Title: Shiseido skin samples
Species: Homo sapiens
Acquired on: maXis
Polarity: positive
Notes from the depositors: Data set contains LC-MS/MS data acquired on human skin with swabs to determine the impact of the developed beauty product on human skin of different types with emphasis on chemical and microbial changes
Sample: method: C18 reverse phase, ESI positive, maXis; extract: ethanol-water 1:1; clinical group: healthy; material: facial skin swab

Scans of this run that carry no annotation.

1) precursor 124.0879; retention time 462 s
107.0612 82
124.0873 999

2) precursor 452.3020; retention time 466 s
107.0668 31
117.0917 31
164.1011 24
168.1056 24
217.0988 27
251.0895 32
309.1871 24
314.3132 25
329.1860 39
396.1052 36
449.7896 64
450.3055 28
450.7921 31
452.3031 999

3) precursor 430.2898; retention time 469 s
172.9932 518
226.9471 555
266.8997 133
300.8767 252
311.2923 496
332.8525 769
333.1131 511
366.2251 274
376.8456 547
385.9983 496
386.8792 400
391.1764 451
419.2446 451
427.7785 999

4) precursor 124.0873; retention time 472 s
123.1189 125
124.0367 210
124.0858 999

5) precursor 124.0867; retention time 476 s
123.0979 76
123.9616 85
124.0372 225
124.0871 999
124.1505 87

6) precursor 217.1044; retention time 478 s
175.9773 122
213.8101 35
217.1044 999

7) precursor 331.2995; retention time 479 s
117.0750 317
193.8367 61
262.1173 140
276.1400 338
315.8480 51
316.1100 320
319.9120 324
324.2443 61
329.2282 211
331.3039 999

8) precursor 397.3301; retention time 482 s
106.9508 101
123.1175 84
247.2460 63
256.0821 40
348.7882 40
379.0607 111
380.3340 65
394.3978 24
397.3269 999

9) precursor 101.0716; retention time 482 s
101.0711 999

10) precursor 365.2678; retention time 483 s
159.9547 65
219.0173 101
290.1028 24
303.8755 108
347.2508 107
363.2921 116
363.3396 24
365.2662 999

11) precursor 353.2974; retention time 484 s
118.0750 416
189.1128 375
200.9282 256
218.9329 297
222.9141 690
226.9589 595
227.0523 684
231.2206 529
293.8735 416
308.8917 321
330.8796 226
331.3041 999
334.2805 434
351.2807 416

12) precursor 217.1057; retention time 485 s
155.9112 29
172.9402 112
217.1052 999

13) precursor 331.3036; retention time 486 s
95.0769 204
99.0610 237
121.0989 188
129.0896 182
191.1419 245
201.0851 242
225.0417 136
276.8836 147
277.2187 180
313.2928 158
331.3075 999

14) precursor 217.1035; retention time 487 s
162.1229 29
174.9777 119
217.1027 999

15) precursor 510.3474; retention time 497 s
133.0870 125
141.1600 67
210.1195 70
217.1553 62
246.9493 71
251.2617 68
304.9735 101
339.0395 88
393.2079 55
416.8253 94
462.4940 59
494.8933 62
508.0345 60
510.3433 999

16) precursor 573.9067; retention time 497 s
231.2070 270
294.2754 250
310.2778 231
333.1888 212
359.0207 199
388.2459 254
444.7894 357
461.7906 199
525.3376 215
527.9968 260
548.5050 228
548.7885 218
557.4293 212
571.4231 999

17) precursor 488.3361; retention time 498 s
110.1033 190
162.8877 139
174.0244 127
249.1175 162
291.0992 154
344.7211 141
361.1729 178
444.9397 197
452.7590 92
468.8238 143
485.3171 170
485.3682 162
486.1277 152
488.3332 999

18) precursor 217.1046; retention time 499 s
147.0830 152
156.9616 113
200.9290 157
217.1063 999

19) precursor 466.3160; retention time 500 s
111.0845 132
133.9752 160
188.1114 168
203.1763 63
204.1652 29
237.2097 23
271.1445 32
381.4651 29
382.8297 81
400.8248 121
431.6548 74
437.4313 29
443.8295 77
466.3205 999

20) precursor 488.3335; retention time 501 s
123.1194 97
133.0873 83
233.1092 53
287.1489 78
314.7593 60
318.8021 58
355.3265 45
424.4075 51
448.7222 49
459.8363 62
473.3171 81
477.8561 52
485.3368 64
488.3325 999

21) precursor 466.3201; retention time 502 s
313.1985 105
352.1490 81
365.2454 186
401.8459 70
445.3194 95
455.3507 27
466.3183 999

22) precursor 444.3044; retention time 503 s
184.8407 58
244.0650 209
277.9952 161
324.8051 209
332.2224 80
345.2103 254
360.3168 167
419.2231 35
441.8074 267
442.2909 241
444.3036 999

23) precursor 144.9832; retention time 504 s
121.9654 999
123.9664 142
131.9683 227
144.9805 774

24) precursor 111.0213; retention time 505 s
110.0704 465
111.0925 999

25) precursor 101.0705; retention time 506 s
97.0288 299
101.0703 999

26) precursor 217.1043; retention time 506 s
85.7677 79
123.6008 26
200.9286 140
217.1043 999

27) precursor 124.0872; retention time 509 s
106.9014 11
124.0878 999

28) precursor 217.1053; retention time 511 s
200.9307 115
217.1055 999

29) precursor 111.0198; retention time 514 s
83.0616 999

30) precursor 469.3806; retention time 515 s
107.9638 312
255.0893 271
270.2553 501
271.2472 345
284.8151 662
288.2586 337
298.2678 518
301.1123 267
336.1246 428
355.0857 317
388.9105 354
420.7839 275
448.9030 312
469.3782 999

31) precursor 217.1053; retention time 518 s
200.9319 83
217.1027 999

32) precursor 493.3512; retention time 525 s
181.1608 813
222.9068 999
237.2262 708
283.2625 611
322.8624 850
327.2508 477
329.0068 440
338.8840 679
365.7896 418
377.8937 604
400.8403 395
449.9170 395
451.0045 589
480.4153 485

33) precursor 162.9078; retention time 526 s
122.0844 999

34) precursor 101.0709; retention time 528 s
101.0706 999
101.1069 197

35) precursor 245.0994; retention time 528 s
107.9633 384
124.0883 817
180.0444 340
185.8822 467
224.2619 104
243.2918 285
245.1015 999

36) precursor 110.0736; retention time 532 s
92.0501 314
110.0718 999

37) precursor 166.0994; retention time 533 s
107.0625 349
124.0911 463
148.0840 438
148.9374 259
166.1008 999

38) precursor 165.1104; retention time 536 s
124.0892 475
125.0799 999

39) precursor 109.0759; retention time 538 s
109.0767 999
109.2316 169
109.3066 79

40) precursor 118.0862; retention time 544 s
115.9641 121
118.0854 999

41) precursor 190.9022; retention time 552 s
119.1496 246
149.0857 739
190.9009 999

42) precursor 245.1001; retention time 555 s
124.0848 122
226.9486 113
245.1012 999

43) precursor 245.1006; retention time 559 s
107.9673 128
124.0798 156
163.1325 198
203.0944 245
245.0975 999

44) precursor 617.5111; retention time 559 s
240.9147 133
305.1713 148
340.8776 122
343.2265 137
402.8163 110
504.7523 125
544.7497 131
569.7493 105
588.8362 153
614.4840 112
614.5431 137
615.5795 999
615.9493 120
617.5188 496

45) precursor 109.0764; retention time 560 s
109.0778 999

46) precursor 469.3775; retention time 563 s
257.1655 209
260.1806 101
287.1769 82
288.1824 92
300.9654 79
318.9486 84
362.8393 66
402.9536 45
408.2324 29
420.7820 119
425.8069 72
427.2097 93
467.3673 157
469.3766 999

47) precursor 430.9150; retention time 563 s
158.9623 323
226.9503 999
227.9579 407
228.9550 428
300.8760 412
323.8701 375
366.8864 328
367.2580 407
368.8810 360
387.0042 545
428.9985 338
429.2449 375
429.3070 455
429.3762 613

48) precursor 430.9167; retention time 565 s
90.9777 524
158.9666 708
190.9070 682
226.9475 666
226.9752 516
227.9552 325
294.2071 491
300.8802 999
315.1933 533
322.8684 741
358.8114 616
428.2079 400
429.2967 682
429.3257 641

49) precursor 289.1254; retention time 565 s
200.9290 170
213.1364 165
220.9426 195
228.1191 209
268.0300 51
289.1275 999

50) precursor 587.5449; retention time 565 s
233.1805 93
234.7523 51
275.1584 120
301.8858 101
322.8747 213
344.2084 33
349.1263 101
418.8575 80
423.8127 52
452.8405 119
472.6524 56
584.4862 119
585.4834 299
587.5524 999

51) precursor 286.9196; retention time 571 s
80.9496 482
181.0142 107
200.9278 518
203.1650 678
218.7872 523
218.9390 619
220.8819 77
240.9224 999
270.2453 476
285.2080 220

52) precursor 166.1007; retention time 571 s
80.9492 312
83.0589 490
107.0075 413
123.0876 327
124.0887 803
125.0883 999
126.0646 375
149.1079 111
166.1002 716

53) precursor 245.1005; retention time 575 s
118.9679 310
124.0936 361
159.0651 73
214.1006 266
245.1036 999

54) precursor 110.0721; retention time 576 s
109.0778 326
110.0711 999

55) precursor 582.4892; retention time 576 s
95.0887 81
142.0847 77
164.9207 82
166.9118 105
175.1461 76
192.1779 92
334.2767 174
352.8271 76
443.3173 77
444.8692 97
466.8676 83
512.2821 80
566.7611 93
582.4823 999

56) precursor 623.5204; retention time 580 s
117.0901 129
301.2102 90
351.2311 139
402.9737 124
408.2584 114
443.9848 136
486.7650 69
488.8650 76
503.3239 65
555.2979 109
561.5217 109
591.5564 114
621.5350 232
623.5175 999

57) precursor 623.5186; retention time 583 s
90.9766 181
102.9773 181
190.9022 126
216.9221 155
226.9512 120
284.9121 180
325.9674 183
338.3130 167
354.9087 102
420.8767 110
497.3933 124
508.3537 194
621.5708 119
623.5151 999

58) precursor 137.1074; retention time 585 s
136.0714 332
136.9489 91
137.0853 459
137.1078 999

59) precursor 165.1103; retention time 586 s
120.0807 537
122.9850 149
124.0361 446
124.0879 999
125.0797 917
149.0835 834

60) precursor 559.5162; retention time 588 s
101.0717 130
222.9043 192
276.2258 121
309.9168 174
348.9058 222
352.9005 108
376.8865 311
378.8852 121
401.8142 114
444.8821 127
448.8278 112
557.4116 114
557.5480 110
559.5195 999
